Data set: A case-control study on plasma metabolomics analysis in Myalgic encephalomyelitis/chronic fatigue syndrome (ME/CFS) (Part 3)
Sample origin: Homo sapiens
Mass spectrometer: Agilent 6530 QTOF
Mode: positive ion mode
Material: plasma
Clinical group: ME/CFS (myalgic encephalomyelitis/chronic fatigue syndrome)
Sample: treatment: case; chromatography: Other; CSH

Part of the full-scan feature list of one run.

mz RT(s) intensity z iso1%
369.351 292 2.2e5 1 29
776.578 292 2.9e4 1 49
790.573 292 1.5e4 1 55
729.590 292 6.3e5 1 46
794.569 292 2.7e4 1 50
751.571 292 1.4e4 1 72
766.572 293 3.1e4 - -
425.197 293 1.6e4 1 14
122.055 293 1.4e4 - -
211.193 294 1.4e5 1 16
603.535 294 7.8e4 1 47
863.563 294 1.9e4 - -
439.213 294 1.3e4 1 24
864.580 294 1.2e4 - -
479.391 295 1.2e4 1 26
732.554 296 2.7e5 1 48
840.621 296 1.6e4 1 64
1514.114 297 4.4e4 1 90
1688.999 297 1.1e4 1 95
782.568 298 3.4e6 1 52
1564.129 298 3.3e5 1 98
804.551 298 1.2e5 1 51
764.526 298 2.4e4 1 57
1628.102 298 2.1e4 1 92
1586.111 298 1.5e4 1 106
793.589 298 1.3e4 - -
1614.140 298 1.3e4 1 93
380.278 298 1.1e4 - -
862.509 298 1.8e4 1 54
1590.143 300 1.3e5 1 98
705.590 300 7.0e4 1 48
1616.156 300 2.5e4 1 92
808.584 301 9.8e5 1 50
830.566 301 3.5e4 1 52
821.586 301 1.7e4 - -
1604.108 301 1.2e4 1 105
1540.125 301 1.7e5 1 95
1567.145 302 1.2e5 1 58
790.573 303 4.5e4 1 49
1581.102 303 3.8e4 - -
536.165 303 3.0e4 1 51
781.051 303 1.7e4 - -
780.551 304 3.0e5 1 51
1159.325 304 1.8e4 2 143
758.568 304 9.8e6 1 57
1516.127 304 1.3e6 1 94
1538.108 304 9.6e4 1 103
1580.102 304 3.8e4 - -
834.599 304 2.9e4 - -
1538.608 304 1.7e4 1 75
1521.136 304 1.2e4 1 39
717.589 305 1.9e5 1 48
1582.105 305 2.0e4 1 37
1475.146 305 1.9e4 1 83
816.605 307 2.0e4 1 61
835.602 307 1.8e4 - -
838.512 307 1.3e4 1 54
1542.141 307 1.9e5 1 99
820.583 307 3.0e4 - -
740.527 307 1.6e4 1 40
1606.111 307 1.3e4 1 95
784.583 308 1.4e6 1 51
806.566 308 5.6e4 1 50
1569.160 308 5.8e4 1 52
720.555 308 1.2e4 1 46
818.604 313 4.2e4 1 49
1592.156 313 2.8e4 1 92
864.525 313 1.2e4 - -
788.574 313 1.1e4 - -
717.568 313 1.1e4 - -
766.573 313 2.2e5 1 54
430.379 313 4.4e4 - -
431.385 313 2.7e4 1 31
1550.147 313 2.3e4 1 100
429.371 314 1.4e4 - -
716.538 314 1.2e4 - -
746.568 314 6.6e4 1 45
748.544 314 2.0e4 - -
842.635 314 1.3e4 1 65
792.588 316 5.8e4 1 51
796.585 316 5.4e4 - -
640.586 317 2.1e4 1 45
797.588 318 2.7e4 1 29
212.195 318 2.0e4 - -
439.212 318 1.6e4 1 22
241.221 318 1.7e4 1 16
213.190 319 5.0e4 1 14
211.193 319 1.4e5 - -
225.208 319 1.3e5 1 15
425.196 320 2.2e4 1 12
768.589 321 1.8e5 1 51
742.573 321 1.8e5 1 51
239.224 321 4.8e4 - -
186.057 322 7.0e4 - -
772.584 323 1.6e5 1 48
794.604 324 2.1e5 1 55
724.527 325 2.6e4 1 48
1628.194 325 1.2e4 1 102
1668.191 326 2.2e4 1 107
834.600 326 7.5e5 1 52
